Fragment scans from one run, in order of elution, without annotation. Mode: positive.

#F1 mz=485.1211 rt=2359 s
peak 135.0017 2
peak 158.9673 2
peak 167.0549 2
peak 209.0330 2
peak 223.0719 2
peak 225.0647 2
peak 226.0577 4
peak 227.0420 4
peak 243.0623 2
peak 264.9354 2
peak 283.0458 3
peak 297.0906 2
peak 298.0853 2
peak 300.0669 3
peak 301.0593 8
peak 302.0583 2
peak 303.0619 3
peak 329.1650 2
peak 357.0764 3
peak 358.0715 3
peak 441.3084 3
peak 443.3066 2
peak 465.4764 2
peak 482.2227 3
peak 482.2631 3
peak 483.2357 5
peak 483.3708 3
peak 485.1139 100

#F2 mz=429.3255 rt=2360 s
peak 90.9782 3
peak 91.0533 1
peak 97.1025 1
peak 133.0565 1
peak 158.9647 15
peak 169.0499 1
peak 217.1076 1
peak 226.9534 4
peak 309.2827 2
peak 313.0612 1
peak 324.3488 1
peak 411.9515 1
peak 423.4585 1
peak 427.1257 1
peak 427.2924 1
peak 427.3209 2
peak 429.3202 100

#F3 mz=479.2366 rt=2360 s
peak 158.9674 2
peak 167.0545 3
peak 186.0871 2
peak 193.0818 2
peak 207.0329 8
peak 208.0314 4
peak 223.0647 27
peak 224.0689 5
peak 225.0453 21
peak 226.0425 5
peak 227.0299 3
peak 266.9977 3
peak 268.0026 2
peak 276.9428 3
peak 281.0540 11
peak 282.0564 6
peak 286.0056 2
peak 297.0955 2
peak 299.0632 19
peak 300.0644 10
peak 301.0661 3
peak 341.0193 3
peak 345.2365 3
peak 355.0688 10
peak 441.2943 3
peak 476.3491 3
peak 477.3222 3
peak 479.2298 100

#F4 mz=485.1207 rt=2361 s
peak 121.1056 46
peak 135.1144 40
peak 149.0429 50
peak 178.0913 42
peak 209.0213 50
peak 223.0633 28
peak 225.0532 68
peak 226.0476 38
peak 227.0420 32
peak 228.0325 36
peak 286.0138 36
peak 299.0654 40
peak 300.0600 38
peak 301.0614 100
peak 302.0643 46
peak 315.1605 38
peak 414.2941 54
peak 418.1763 50
peak 441.2951 30
peak 472.0959 38
peak 482.2378 86
peak 482.7966 38
peak 483.2157 42

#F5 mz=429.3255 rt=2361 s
peak 90.9763 12
peak 149.0389 8
peak 158.9646 100
peak 159.9636 9
peak 226.9519 31
peak 309.2845 11
peak 311.2923 22
peak 385.2796 9
peak 427.2980 8

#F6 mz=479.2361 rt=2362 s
peak 133.0181 3
peak 149.0443 5
peak 151.0238 3
peak 166.9669 2
peak 167.0555 4
peak 207.0311 6
peak 208.0364 3
peak 223.0633 40
peak 224.0639 9
peak 225.0410 24
peak 227.0354 2
peak 272.8244 3
peak 281.0535 6
peak 282.0466 6
peak 283.0414 2
peak 285.0078 3
peak 297.0816 4
peak 299.0622 22
peak 300.0630 9
peak 301.0662 4
peak 322.0884 2
peak 345.2368 2
peak 355.0682 5
peak 357.0718 2
peak 441.2947 3
peak 477.2814 4
peak 477.3199 6
peak 479.2297 100

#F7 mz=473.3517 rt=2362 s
peak 121.0116 3
peak 133.0849 3
peak 133.9820 3
peak 135.0051 10
peak 136.0034 4
peak 145.0606 3
peak 147.0490 3
peak 148.0550 4
peak 227.0743 3
peak 236.1001 3
peak 403.2752 3
peak 471.2841 3
peak 471.3404 3
peak 473.3456 100

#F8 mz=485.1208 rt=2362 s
peak 150.0602 38
peak 158.9647 47
peak 189.0192 49
peak 200.9483 36
peak 207.0311 31
peak 211.0269 38
peak 224.0687 36
peak 225.0500 38
peak 226.0483 36
peak 227.0443 51
peak 282.0482 38
peak 283.0415 33
peak 285.0616 36
peak 299.0648 80
peak 301.0569 55
peak 302.0591 47
peak 357.0574 38
peak 441.3031 44
peak 442.2968 100
peak 481.1598 38
peak 482.2265 84
peak 482.2709 24
peak 482.3905 36
peak 482.7899 38
peak 483.2609 75
peak 483.3546 45

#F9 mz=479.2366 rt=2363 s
peak 116.0845 17
peak 149.0428 22
peak 183.1068 13
peak 190.1005 13
peak 207.0328 21
peak 209.0061 12
peak 223.0639 64
peak 224.0624 19
peak 225.0431 72
peak 225.2563 11
peak 226.0452 19
peak 268.9857 11
peak 281.0496 68
peak 282.0459 16
peak 283.0137 12
peak 285.0142 12
peak 299.0588 100
peak 300.0613 22
peak 301.0601 13
peak 313.0919 14
peak 355.0694 27
peak 360.0280 11
peak 389.2759 13
peak 391.1848 12
peak 421.0520 12
peak 476.3221 19
peak 477.2353 12
peak 477.3232 17

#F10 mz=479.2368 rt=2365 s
peak 133.0835 15
peak 147.0405 16
peak 167.0593 16
peak 207.0348 55
peak 214.1548 21
peak 215.0840 16
peak 223.0655 100
peak 224.0633 25
peak 225.0425 34
peak 226.0449 31
peak 227.0210 18
peak 267.0043 18
peak 271.2698 17
peak 282.0526 14
peak 283.0327 20
peak 285.0052 15
peak 291.1458 17
peak 299.0614 59
peak 300.0631 24
peak 301.0590 14
peak 341.0128 16
peak 360.0315 15
peak 437.7835 16
peak 476.3296 19
peak 477.2318 24
peak 477.3013 17
peak 477.3273 29
peak 477.7286 16

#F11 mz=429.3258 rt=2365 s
peak 90.8880 7
peak 90.9776 25
peak 147.0477 8
peak 158.9650 100
peak 226.9490 21
peak 227.9589 8
peak 260.1629 6
peak 309.2723 6
peak 311.2976 10
peak 317.1365 5
peak 427.2927 10

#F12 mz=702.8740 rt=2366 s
peak 90.9771 4
peak 158.9643 15
peak 186.1243 2
peak 226.9509 100
peak 227.2030 2
peak 227.9531 6
peak 228.9604 1
peak 244.9560 2
peak 256.9593 2
peak 294.9390 16
peak 295.2177 2
peak 296.9952 1
peak 311.1175 2
peak 311.2567 1
peak 315.2803 2
peak 341.2553 1
peak 351.2237 3
peak 362.9249 18
peak 363.9282 1
peak 377.2014 3
peak 430.9178 11
peak 431.9170 1
peak 472.9081 2
peak 498.9227 2
peak 500.9284 2
peak 505.3394 2

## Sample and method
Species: Pseudomonas aeruginosa
Mass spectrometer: maXis
Preparation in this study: Bacterial cultures extracted and analysed by LC-MS/MS on a Bruker maXis qTOF.
Strain: PAO1 phzF2 transposon mutant
Genotype: phzF2 transposon insertion mutant
Study: Paeruginosa PAO1 - PhzF2 metabolomics
